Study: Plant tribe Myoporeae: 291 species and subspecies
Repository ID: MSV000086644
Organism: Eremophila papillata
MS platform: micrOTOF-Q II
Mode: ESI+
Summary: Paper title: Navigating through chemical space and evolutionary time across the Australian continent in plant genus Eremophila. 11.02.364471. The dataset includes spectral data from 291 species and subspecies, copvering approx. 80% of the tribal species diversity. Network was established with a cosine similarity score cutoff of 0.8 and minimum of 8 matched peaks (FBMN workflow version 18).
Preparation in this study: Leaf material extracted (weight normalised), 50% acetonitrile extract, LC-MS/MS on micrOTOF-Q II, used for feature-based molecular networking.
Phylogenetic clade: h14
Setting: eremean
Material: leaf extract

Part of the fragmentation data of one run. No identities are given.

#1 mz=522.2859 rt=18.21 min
115.0750:43 203.0699:25 207.0664:22 221.0809:100 287.2000:21 313.1810:99 314.1821:19 331.1910:77 373.2001:69 427.2561:22

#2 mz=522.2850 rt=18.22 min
115.0754:53 221.0828:91 287.2058:15 313.1808:100 314.1833:25 331.1880:73 373.2046:41 374.2060:15 391.2096:31 427.2529:16

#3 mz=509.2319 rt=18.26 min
85.0658:27 131.0492:100 221.0802:43 301.1780:32 313.1784:64 331.1902:40 373.1979:49 391.2232:26 415.2482:52 449.2322:40

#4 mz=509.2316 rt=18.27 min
131.0496:100 221.0820:42 301.1798:41 313.1806:38 331.1943:38 373.2091:42 391.2126:18 415.2444:29 449.2307:49 450.2262:22

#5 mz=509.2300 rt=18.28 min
131.0484:100 221.0845:25 301.1818:47 313.1798:36 331.1880:37 373.1970:26 391.2227:21 415.2463:16 449.2318:39 450.2434:14

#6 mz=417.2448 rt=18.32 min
67.0540:9 69.0708:22 97.0664:31 109.0997:14 115.0755:64 193.0842:60 194.0834:10 301.1787:11 303.1964:100 304.1998:21

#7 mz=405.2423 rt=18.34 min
85.0657:13 103.0738:20 109.1008:10 179.0645:8 193.0854:62 194.0882:13 205.0816:8 217.0854:11 303.1951:100 304.1941:18

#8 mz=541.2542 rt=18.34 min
105.0681:30 131.0482:100 163.0389:34 221.0778:38 313.1774:58 314.1822:18 331.1847:17 373.2031:28 463.2434:14 464.2511:19

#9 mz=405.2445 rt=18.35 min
85.0643:17 103.0746:13 109.1021:12 175.0712:9 193.0844:65 194.0855:8 205.0806:10 303.1964:100 304.1949:19 403.2498:7

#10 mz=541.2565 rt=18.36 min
105.0706:61 131.0487:32 133.0667:40 221.0818:97 313.1804:100 314.1891:26 331.1893:73 373.1993:68 391.2096:26 463.2473:47

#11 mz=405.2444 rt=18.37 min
85.0609:9 103.0763:14 109.1013:15 175.0742:12 193.0864:55 194.0898:11 219.0991:7 285.1865:6 303.1949:100 304.2010:19

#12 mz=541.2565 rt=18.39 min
105.0695:72 133.0632:22 221.0813:78 257.1179:17 313.1784:100 314.1836:20 331.1913:66 373.1992:70 391.2143:20 463.2480:47

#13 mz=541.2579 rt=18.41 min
105.0694:73 133.0650:28 203.0688:17 221.0813:75 313.1791:100 314.1846:17 331.1898:74 373.2026:66 391.2109:24 463.2471:51

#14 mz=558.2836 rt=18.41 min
105.0688:48 133.0634:30 221.0831:73 313.1777:100 331.1879:80 373.1968:98 391.2071:37 463.2448:84 464.2498:38 523.2706:70

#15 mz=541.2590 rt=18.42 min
105.0700:71 133.0650:32 221.0805:73 257.1169:19 313.1793:100 314.1812:24 331.1903:68 373.1994:72 391.2101:28 463.2467:56

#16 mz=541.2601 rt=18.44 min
105.0699:71 133.0642:29 221.0803:73 257.1205:16 313.1803:100 331.1902:57 373.2008:62 374.2031:17 391.2112:21 463.2473:47

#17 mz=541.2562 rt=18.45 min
105.0698:74 133.0633:27 221.0799:81 257.1176:21 313.1785:100 314.1811:24 331.1891:71 373.2012:67 391.2118:31 463.2468:53

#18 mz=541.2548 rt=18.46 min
105.0703:75 133.0646:26 221.0801:70 313.1794:100 314.1826:27 331.1902:78 373.2012:61 374.2033:19 391.2112:24 463.2479:56

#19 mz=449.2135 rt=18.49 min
95.0803:11 109.1049:22 131.0500:100 149.0610:24 193.0821:27 217.0818:15 217.1177:15 231.0989:24 301.1811:35 302.1809:11

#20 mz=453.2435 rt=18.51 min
105.0693:34 109.1015:11 133.0621:15 193.0862:38 194.0844:9 301.1815:14 302.1832:9 303.1967:100 304.1956:23 451.2665:9

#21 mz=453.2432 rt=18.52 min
105.0696:36 131.0494:8 133.0647:20 175.0832:7 193.0893:32 194.0899:8 301.1767:7 303.1946:100 304.1990:24 451.2406:9

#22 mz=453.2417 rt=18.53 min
105.0710:19 109.1014:12 133.0644:13 173.0672:5 193.0862:42 194.0925:7 301.1764:8 303.1947:100 304.1983:23 451.2376:6

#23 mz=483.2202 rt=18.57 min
163.0377:100 164.0406:13 181.0517:18 193.0778:6 303.1980:10 313.2682:10 373.1980:7 423.2318:8 452.2436:12 465.2328:8

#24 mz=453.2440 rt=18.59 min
105.0703:23 109.1016:13 133.0650:12 177.0858:5 193.0869:43 217.0856:9 301.2026:6 303.1955:100 304.1954:14 451.2624:7

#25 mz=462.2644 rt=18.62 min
95.0847:39 175.1128:92 217.1227:39 227.1428:76 228.1441:17 269.1544:47 270.1557:18 283.2050:100 284.2080:17 325.2167:19

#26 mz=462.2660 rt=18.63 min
95.0866:35 175.1116:100 213.1331:16 215.1405:14 217.1191:50 227.1449:68 228.1458:16 269.1556:45 283.2045:98 284.2135:15

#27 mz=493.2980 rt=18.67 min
109.1020:46 203.0685:17 221.0803:100 313.1798:60 331.1881:89 332.1941:25 417.2610:54 418.2609:24 457.2958:24 475.2974:15

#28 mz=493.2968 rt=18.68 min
109.1006:58 203.0701:22 207.0704:18 221.0813:100 313.1750:66 331.1902:81 332.1928:24 349.1982:21 417.2632:40 457.2984:21

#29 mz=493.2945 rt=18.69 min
109.1005:57 203.0712:19 207.0669:15 221.0817:89 313.1782:56 331.1912:100 332.1926:24 349.1983:14 417.2673:13 457.2909:16

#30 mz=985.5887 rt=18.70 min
221.0785:4 331.1912:7 349.1997:5 457.2944:9 475.3040:100 476.3053:25 477.3090:5 493.3181:99 494.3192:34 495.3239:5

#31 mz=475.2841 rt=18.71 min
67.0534:32 109.1006:100 203.0708:46 205.0887:15 221.0821:52 301.1820:17 313.1870:31 331.1909:45 332.2025:19 417.2747:21

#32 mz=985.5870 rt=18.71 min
331.1865:7 457.2922:12 475.3036:100 476.3094:27 477.3142:4 493.3134:94 494.3185:32 495.3288:7

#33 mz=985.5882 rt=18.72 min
331.1917:4 349.2046:5 457.2938:11 475.3067:95 476.3083:27 477.3066:5 493.3165:100 494.3187:26 495.3224:7

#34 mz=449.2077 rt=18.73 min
109.1024:7 131.0499:100 132.0568:8 149.0601:14 193.0872:16 217.0846:11 218.0966:7 231.0992:11 301.1886:11 303.1943:19

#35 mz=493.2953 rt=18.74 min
109.1013:55 203.0694:22 207.0641:12 221.0818:96 222.0876:12 313.1803:55 314.1828:15 331.1902:100 332.1952:25 457.2938:19

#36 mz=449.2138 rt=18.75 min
109.1013:6 131.0492:100 132.0518:8 149.0600:13 193.0884:11 217.0869:7 218.0906:5 231.1199:7 301.1805:19 303.1938:20

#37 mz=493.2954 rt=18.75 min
109.1013:51 203.0712:20 221.0818:87 222.0835:14 313.1802:54 314.1841:15 331.1891:100 332.1922:24 417.2596:10 457.2989:16

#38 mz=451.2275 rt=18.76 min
103.0552:5 109.1001:6 131.0486:100 132.0546:13 149.0584:16 193.0863:21 217.0831:5 301.1762:8 303.1937:29 304.1979:7

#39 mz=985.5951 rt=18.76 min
331.1904:5 349.2032:6 457.2882:9 475.3073:92 476.3076:32 476.4341:4 477.3076:6 493.3154:100 494.3204:33 495.3153:4

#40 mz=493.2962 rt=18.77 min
109.1013:44 203.0693:25 207.0665:14 221.0804:97 313.1799:51 314.1835:13 331.1899:100 332.1947:19 417.2641:10 457.2906:20

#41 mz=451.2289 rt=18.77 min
103.0551:6 131.0491:100 132.0509:12 149.0605:15 193.0876:14 301.1766:5 302.1840:4 303.1948:33 304.1951:6

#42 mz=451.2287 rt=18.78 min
103.0530:8 131.0495:100 132.0533:9 149.0581:16 193.0854:16 303.1954:33 304.2031:6

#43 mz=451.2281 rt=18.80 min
103.0554:5 131.0490:100 132.0541:10 149.0599:13 193.0858:17 301.1832:4 303.1943:38 304.1995:7

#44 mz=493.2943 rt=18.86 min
127.1114:33 203.0697:19 207.0641:13 221.0798:92 222.0851:10 313.1804:66 314.1823:14 331.1892:100 332.1942:20 457.2933:19

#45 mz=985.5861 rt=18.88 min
331.1919:5 349.2017:4 457.2932:12 475.3052:100 476.3092:25 493.3157:96 494.3166:25

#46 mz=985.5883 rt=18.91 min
331.1902:6 457.2930:10 475.3052:100 476.3082:26 477.3118:5 493.3156:94 494.3191:27

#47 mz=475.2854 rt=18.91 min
127.1112:42 203.0707:69 204.0678:12 205.0879:14 221.0815:100 257.1160:19 313.1771:65 314.1839:14 331.1908:99 332.1912:19

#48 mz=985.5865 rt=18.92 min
331.1951:4 457.2963:9 475.3053:100 476.3073:29 493.3150:93 494.3197:27 495.3260:4

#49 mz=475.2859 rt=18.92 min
127.1104:48 203.0690:70 204.0724:17 221.0818:80 257.1171:18 313.1817:69 314.1818:22 331.1882:100 332.1959:25 349.2002:20

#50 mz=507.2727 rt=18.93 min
71.0874:32 99.0803:80 203.0658:17 221.0811:100 313.1783:69 314.1872:17 331.1917:61 332.1913:17 373.2042:40 429.2616:51

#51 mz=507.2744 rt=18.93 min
71.0861:40 99.0809:71 207.0650:18 221.0797:92 313.1791:86 314.1848:23 331.1903:100 373.1983:49 391.2115:23 429.2670:43

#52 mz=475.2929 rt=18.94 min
127.1130:33 203.0696:59 205.0775:17 217.0837:17 221.0805:100 222.0857:14 313.1761:59 314.1763:25 331.1917:82 332.1939:23

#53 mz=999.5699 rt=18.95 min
331.1903:14 429.2568:17 475.3024:58 476.3208:20 489.2821:56 490.2896:24 493.3144:64 494.3105:19 507.2963:100 508.3008:36

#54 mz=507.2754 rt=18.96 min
71.0857:28 99.0804:75 203.0683:20 221.0810:87 313.1786:100 314.1826:19 331.1911:90 373.2017:47 391.2106:23 429.2615:62

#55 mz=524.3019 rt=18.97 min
71.0841:28 99.0817:54 221.0796:60 313.1808:86 331.1901:100 373.1999:92 391.2142:29 429.2627:67 430.2635:17 489.2841:38

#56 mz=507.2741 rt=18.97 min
71.0859:34 99.0809:80 203.0699:19 221.0814:100 313.1808:95 314.1847:20 331.1905:83 373.2022:50 391.2125:22 429.2635:56

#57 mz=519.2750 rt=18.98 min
111.0819:21 129.0913:47 203.0715:14 221.0804:89 257.1197:15 313.1783:100 314.1834:16 331.1899:64 332.1861:16 373.1997:50

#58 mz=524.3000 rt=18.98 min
99.0796:60 221.0785:86 313.1836:61 331.1945:100 332.1978:22 373.2017:86 374.2066:27 391.2140:59 429.2614:81 489.2870:45

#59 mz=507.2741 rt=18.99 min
71.0856:26 99.0805:68 203.0712:16 221.0816:89 313.1793:100 314.1828:21 331.1900:75 373.2016:50 391.2106:23 429.2642:50

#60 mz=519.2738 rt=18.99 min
111.0806:19 129.0902:44 203.0708:29 221.0818:100 313.1792:92 314.1861:21 331.1890:48 332.1977:20 373.2015:56 391.2084:16
